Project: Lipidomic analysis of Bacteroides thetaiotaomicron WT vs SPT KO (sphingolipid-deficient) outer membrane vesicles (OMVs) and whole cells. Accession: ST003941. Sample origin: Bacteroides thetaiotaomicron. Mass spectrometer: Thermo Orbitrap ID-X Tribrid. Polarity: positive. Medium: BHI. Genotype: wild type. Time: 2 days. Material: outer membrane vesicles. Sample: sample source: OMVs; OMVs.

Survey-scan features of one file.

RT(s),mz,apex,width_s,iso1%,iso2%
22,444.264,8.6e4,2,39,-
25,260.222,5.6e4,6,-,-
25,265.239,1.5e5,2,-,-
25,289.176,7.0e4,2,-,-
26,860.367,1.2e5,2,-,-
26,302.938,9.4e4,1,-,-
27,270.156,1.4e5,2,-,-
27,382.767,3.5e5,1,-,-
27,266.850,2.4e5,1,-,-
27,264.853,2.4e5,1,-,-
27,902.354,1.8e5,2,-,-
27,914.335,1.0e5,2,-,-
27,222.907,9.3e4,1,-,-
27,894.363,9.2e4,2,-,-
27,755.669,4.2e5,1,-,-
27,759.663,3.7e5,1,-,-
27,752.711,3.1e5,1,-,-
27,771.571,2.9e5,1,-,-
27,766.616,2.6e5,1,-,-
27,758.628,2.6e5,1,-,-
27,754.708,2.5e5,1,-,-
27,763.583,2.5e5,1,-,-
27,750.714,2.4e5,2,-,-
27,753.672,2.1e5,1,-,-
27,761.660,2.0e5,1,-,-
27,788.506,1.7e5,1,-,-
27,783.551,1.4e5,1,-,-
27,786.509,1.4e5,1,-,-
27,781.554,1.3e5,1,-,-
27,543.656,1.2e5,1,-,-
27,773.568,1.1e5,1,-,-
27,785.548,1.1e5,1,-,-
27,768.613,1.1e5,1,-,-
27,778.595,1.1e5,1,-,-
27,778.523,1.0e5,1,-,-
27,776.598,9.4e4,1,-,-
27,773.640,8.7e4,1,-,-
27,792.500,8.3e4,1,-,-
27,784.512,6.8e4,1,-,-
27,787.545,6.5e4,1,-,-
27,779.557,6.1e4,1,-,-
27,743.762,6.1e4,2,-,-
27,771.497,5.4e4,1,-,-
29,235.119,1.2e5,2,-,-
31,254.161,1.1e5,4,11,-
35,288.203,1.1e5,3,10,-
37,304.177,6.1e4,2,-,-
37,415.254,3.1e5,1,20,-
37,344.228,2.6e5,2,-,-
37,371.228,2.5e5,1,-,-
37,636.344,2.5e5,1,24,-
37,533.287,2.5e5,2,19,-
37,446.260,2.2e5,2,-,-
37,421.168,2.1e5,2,-,-
37,373.245,2.1e5,1,-,-
37,459.280,2.0e5,1,-,-
37,377.142,1.9e5,2,-,-
37,239.149,1.9e5,2,-,-
37,518.281,1.6e5,2,21,-
37,262.201,1.6e5,2,9,-
37,283.175,1.5e5,2,-,-
37,327.201,1.4e5,2,-,-
37,474.255,1.4e5,1,-,-
37,402.234,1.2e5,1,-,-
37,562.307,1.2e5,2,20,-
37,481.262,1.2e5,1,-,-
37,333.116,1.1e5,2,-,-
37,622.365,1.1e5,2,-,-
37,399.186,1.0e5,1,-,-
37,400.218,9.8e4,2,-,-
37,430.228,8.0e4,1,-,-
37,317.121,8.0e4,1,-,-
37,270.192,7.7e4,2,-,-
37,328.160,7.6e4,2,-,-
37,261.131,7.1e4,2,-,-
37,355.160,6.5e4,2,-,-
37,262.165,6.4e4,2,-,-
37,437.236,6.4e4,1,-,-
37,503.306,6.3e4,2,-,-
37,525.288,6.3e4,2,-,-
37,443.212,6.3e4,1,-,-
37,393.210,6.0e4,1,-,-
37,356.192,5.4e4,1,-,-
37,232.145,5.2e4,1,-,-
37,229.155,5.1e4,1,-,-
37,550.343,5.0e4,2,-,-
38,488.270,1.6e5,2,22,-
38,288.217,1.4e5,2,20,-
38,244.154,1.2e5,2,-,-
38,320.243,9.7e4,2,19,-
38,444.244,9.3e4,2,22,-
38,652.411,2.6e5,2,35,-
38,294.227,1.6e5,2,-,-
38,532.296,1.1e5,3,20,44
38,576.323,5.3e4,3,-,-
39,696.438,1.0e5,2,39,-
39,222.112,5.4e4,193,-,-
39,292.248,5.3e4,13,-,-
41,224.128,1.6e5,200,-,-
121,262.097,6.5e4,10,-,-
